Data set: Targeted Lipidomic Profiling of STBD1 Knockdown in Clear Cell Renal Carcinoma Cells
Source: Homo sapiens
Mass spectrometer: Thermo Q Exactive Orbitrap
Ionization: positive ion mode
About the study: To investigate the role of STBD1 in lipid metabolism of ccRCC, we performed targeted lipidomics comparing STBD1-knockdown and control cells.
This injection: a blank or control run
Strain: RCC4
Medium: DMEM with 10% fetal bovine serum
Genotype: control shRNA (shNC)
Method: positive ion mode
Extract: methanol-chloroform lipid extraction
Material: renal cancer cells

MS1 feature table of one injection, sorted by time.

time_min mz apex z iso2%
20.62 1048.757 4.2e4 1 -
20.62 766.780 2.5e4 - -
20.62 698.792 2.4e4 - -
20.62 970.741 2.0e4 - -
20.65 300.896 1.3e5 - -
20.65 504.858 1.1e5 - -
20.65 436.871 1.1e5 - -
20.65 368.883 1.1e5 - -
20.65 708.821 9.2e4 1 -
20.65 640.834 8.7e4 - -
20.65 776.809 7.3e4 - -
20.65 912.782 5.1e4 - -
20.65 578.803 2.8e4 - -
20.65 406.255 2.8e4 2 -
20.65 562.818 2.7e4 - -
20.65 1184.733 2.6e4 - -
20.65 834.767 2.4e4 - -
20.65 494.829 2.3e4 - -
20.67 572.846 9.7e4 1 -
20.67 232.908 7.5e4 - -
20.67 374.839 2.6e4 - -
20.67 426.842 2.3e4 - -
20.67 646.791 2.3e4 - -
20.67 630.805 2.2e4 - -
20.67 510.815 2.2e4 - -
20.67 902.754 2.2e4 - -
20.67 442.827 2.1e4 - -
20.67 290.867 1.9e4 - -
20.67 918.739 1.7e4 - -
20.70 306.852 7.1e4 - -
20.70 714.778 1.8e4 - -
20.70 358.854 1.7e4 - -
20.73 284.870 2.8e4 - -
20.73 328.834 2.1e4 - -
20.75 362.866 2.6e4 - -
20.75 458.862 1.8e4 - -
20.81 306.862 1.7e4 - -
